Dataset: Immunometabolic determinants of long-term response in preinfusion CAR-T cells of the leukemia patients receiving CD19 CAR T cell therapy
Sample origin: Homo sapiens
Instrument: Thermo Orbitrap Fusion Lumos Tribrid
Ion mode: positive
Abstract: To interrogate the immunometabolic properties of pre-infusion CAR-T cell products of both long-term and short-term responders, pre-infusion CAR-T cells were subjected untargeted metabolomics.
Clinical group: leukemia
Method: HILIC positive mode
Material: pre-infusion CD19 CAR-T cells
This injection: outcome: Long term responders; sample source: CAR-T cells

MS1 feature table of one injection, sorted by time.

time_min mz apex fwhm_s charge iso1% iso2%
6.05 108.0524 8.8e5 6 1 7 -
6.05 122.0811 7.3e5 16 - - -
6.05 188.0706 5.4e5 4 - - -
6.05 205.0972 4.7e5 5 1 16 -
6.05 283.0306 4.7e5 10 - - -
6.05 98.0712 4.3e5 3 - - -
6.05 395.1958 3.9e5 10 - - -
6.05 265.0578 3.1e5 9 - - -
6.05 269.0122 2.9e5 14 - - -
6.05 120.0763 2.5e5 8 - - -
6.05 91.0542 2.2e5 7 - - -
6.05 285.0260 1.7e5 9 - - -
6.05 537.2018 1.6e5 6 - - -
6.05 106.0731 1.5e5 8 - - -
6.05 94.0732 1.4e5 6 - - -
6.05 581.1651 1.3e5 9 - - -
6.05 168.1597 1.3e5 11 - - -
6.05 358.0311 1.3e5 10 - - -
6.05 249.0802 1.2e5 11 - - -
6.06 130.1589 8.1e5 3 - - -
6.06 92.0575 6.7e5 8 - - -
6.06 371.1190 5.8e5 8 1 21 -
6.06 252.0197 5.3e5 37 - - -
6.06 168.0863 4.8e5 9 - - -
6.06 411.0739 4.4e5 8 1 17 34
6.06 145.0842 4.2e5 6 1 17 -
6.06 389.0919 4.1e5 6 1 20 35
6.06 228.0198 3.2e5 23 - - -
6.06 336.0492 3.2e5 6 1 21 -
6.06 408.1799 3.1e5 12 1 32 -
6.06 103.0497 2.5e5 8 - - -
6.06 457.0767 1.8e5 9 - - -
6.06 310.9792 1.8e5 8 - - -
6.06 191.0897 1.7e5 8 - - -
6.06 247.0939 1.5e5 17 - - -
6.06 103.0542 1.3e5 8 - - -
6.06 274.2741 1.2e5 26 - - -
6.06 245.0670 1.1e5 8 - - -
6.07 399.1180 6.6e5 8 1 17 -
6.07 393.1010 3.7e5 9 1 23 -
6.07 337.1427 3.7e5 20 - - -
6.07 422.1957 2.7e5 10 - - -
6.07 210.0503 1.2e5 9 - - -
6.07 501.1992 1.2e5 8 - - -
6.07 515.0350 1.1e5 9 - - -
6.07 587.1821 1.0e5 7 - - -
6.07 521.2236 9.5e4 6 - - -
6.08 430.1619 6.0e5 10 1 23 -
6.08 166.1569 3.9e5 11 - - -
6.08 333.0795 2.9e5 20 - - -
6.08 293.0566 2.4e5 11 - - -
6.08 225.2163 2.0e5 8 - - -
6.08 481.1210 1.8e5 8 - - -
6.08 120.0719 1.6e5 6 - - -
6.08 229.0038 1.4e5 27 - - -
6.08 144.9823 1.2e5 11 - - -
6.08 158.1176 1.1e5 9 - - -
6.08 199.9992 9.6e4 16 - - -
6.09 140.0018 9.6e5 18 1 6 -
6.09 189.0718 2.1e5 4 - - -
6.09 528.1985 1.3e5 14 - - -
6.09 159.9700 1.2e5 11 - - -
6.10 332.0953 1.7e5 17 - - -
6.10 171.1126 1.5e5 11 - - -
6.10 457.1614 1.4e5 9 - - -
6.10 271.0093 1.2e5 13 - - -
6.10 231.0840 1.1e5 8 - - -
6.11 122.0964 8.5e5 38 - - -
6.11 115.0865 6.5e5 8 - - -
6.11 87.0552 4.7e5 7 - - -
6.11 158.0125 2.3e5 20 - - -
6.11 201.1234 2.2e5 119 - - -
6.11 121.1575 2.1e5 11 - - -
6.11 157.9746 2.1e5 17 - - -
6.11 350.9715 1.8e5 12 - - -
6.11 211.1441 1.3e5 8 - - -
6.12 83.0603 5.8e5 5 - - -
6.12 176.0918 3.7e5 8 - - -
6.12 129.1022 3.6e5 56 - - -
6.12 287.0398 3.4e5 12 - - -
6.12 363.0898 2.2e5 13 - - -
6.12 200.0231 2.0e5 16 - - -
6.12 165.0511 1.8e5 19 - - -
6.12 169.1669 1.0e5 9 - - -
6.13 199.0012 1.0e6 18 1 7 43
6.13 181.0285 8.3e5 18 - - -
6.13 98.0712 3.2e5 3 - - -
6.13 310.1143 1.2e5 17 - - -
6.13 305.0125 9.2e4 12 - - -
6.14 105.0658 4.5e5 6 - - -
6.14 97.0759 4.4e5 13 - - -
6.14 139.9878 2.5e5 20 - - -
6.15 152.0473 3.3e5 51 - - -
6.15 176.1394 2.8e5 12 - - -
6.15 537.8788 1.2e5 13 - - -
6.16 167.0486 6.9e5 6 - - -
6.16 104.9922 5.5e5 4 - - -
6.16 189.0305 3.1e5 6 - - -
6.16 139.0502 1.5e5 8 - - -
6.16 167.1712 1.3e5 6 - - -
6.16 167.1544 1.0e5 12 - - -
6.17 83.0603 7.2e5 4 - - -
6.17 211.0123 3.0e5 6 - - -
6.17 180.9785 1.8e5 12 - - -
6.17 187.1442 1.6e5 7 - - -
6.17 139.1229 1.1e5 25 - - -
6.18 131.1178 9.6e5 18 1 8 -
6.18 115.0865 8.3e5 12 - - -
6.18 189.1450 6.4e5 9 1 10 -
6.18 87.0553 5.3e5 11 1 11 -
6.18 86.0964 5.2e5 15 - - -
6.18 97.0760 4.9e5 3 - - -
6.18 125.1073 4.3e5 42 - - -
6.18 162.9070 3.1e5 26 - - -
6.18 95.0603 2.9e5 46 - - -
6.18 80.1309 2.7e5 14 - - -
6.18 178.2852 2.2e5 5 - - -
6.18 202.0887 1.9e5 5 - - -
6.18 158.1539 1.7e5 42 - - -
6.18 187.1078 1.5e5 25 - - -
6.18 142.9481 1.5e5 35 - - -
6.18 202.2110 1.1e5 4 - - -
6.18 239.1491 1.1e5 23 - - -
6.18 170.1174 1.1e5 3 - - -
6.18 98.0600 1.0e5 3 - - -
6.18 200.0612 9.8e4 4 - - -
6.18 72.0443 9.7e4 53 - - -
6.19 126.0549 1.0e5 49 - - -
6.20 284.0990 6.3e5 11 1 14 -
6.20 152.0567 5.1e5 11 - - -
6.20 98.0712 2.6e5 3 - - -
6.20 211.1269 2.6e5 6 - - -
6.20 89.0345 1.7e5 21 - - -
6.20 189.1348 1.0e5 4 - - -
6.21 218.1387 4.5e5 10 - - -
6.21 87.0916 4.3e5 29 - - -
6.21 80.9478 4.1e5 7 - - -
6.21 96.0443 3.1e5 42 - - -
6.21 107.9668 2.5e5 9 - - -
6.21 328.0631 1.6e5 16 - - -
6.21 164.9300 1.5e5 11 - - -
6.21 82.9448 1.5e5 20 - - -
6.21 333.9728 1.3e5 22 - - -
6.21 262.9815 1.1e5 10 - - -
6.22 83.0603 6.8e5 3 - - -
6.22 230.9165 1.7e5 32 - - -
6.22 184.8890 9.4e4 9 - - -
6.22 176.0658 1.7e5 8 - - -
6.23 128.9535 9.9e4 5 - - -
6.25 244.9541 1.6e5 5 - - -
6.26 186.9954 9.4e5 6 - - -
6.26 268.9984 4.7e5 5 - - -
6.26 302.9397 1.3e5 6 - - -
6.26 154.1339 1.0e5 8 - - -
6.27 133.9824 4.1e5 4 - - -
6.27 305.0846 9.8e4 16 - - -
6.28 246.9635 4.7e5 3 - - -
6.28 248.9606 1.4e5 3 - - -
6.28 299.9982 1.4e5 2 - - -
6.28 331.9412 1.3e5 3 - - -
6.28 271.0082 1.1e5 3 - - -
6.28 144.1020 9.3e4 12 - - -
6.29 273.9824 4.0e5 4 - - -
6.29 412.9791 3.3e5 3 - - -
6.29 252.0006 2.0e5 3 - - -
6.29 224.9816 1.9e5 3 - - -
6.29 328.9228 1.7e5 3 - - -
6.29 349.0124 1.6e5 3 - - -
6.29 370.9944 1.3e5 2 - - -
6.29 288.9301 1.3e5 3 - - -
6.29 332.0326 1.2e5 2 - - -
6.29 308.9639 1.0e5 3 - - -
6.29 414.9761 1.0e5 3 - - -
6.29 278.0161 1.0e5 3 - - -
6.30 521.0358 5.6e5 3 1 16 -
6.30 88.0505 4.7e5 5 - - -
6.30 499.0540 4.5e5 3 1 14 -
6.30 310.1682 1.7e5 33 - - -
6.30 439.9980 1.5e5 3 - - -
6.30 477.0722 1.3e5 2 - - -
6.30 178.2835 1.0e5 4 - - -
6.30 131.1178 8.4e5 6 - - -
6.30 182.9968 1.6e5 4 - - -
6.30 166.0166 1.3e5 4 - - -
6.31 529.0802 2.4e5 3 - - -
6.31 551.0622 2.4e5 6 - - -
6.31 264.1595 1.9e5 40 - - -
6.31 324.1838 1.8e5 42 - - -
6.31 330.0981 1.5e5 8 - - -
6.31 104.1070 1.4e5 14 - - -
6.31 352.2150 1.1e5 21 - - -
6.31 507.0986 1.0e5 3 - - -
6.31 111.0164 9.5e4 19 - - -
6.32 97.0759 4.9e5 3 - - -
6.32 443.0053 1.5e5 8 - - -
6.32 316.0825 1.4e5 14 - - -
6.33 131.1178 8.2e5 5 - - -
6.33 115.0865 6.5e5 4 - - -
6.33 86.0964 4.6e5 5 - - -
6.33 152.0706 3.0e5 13 - - -
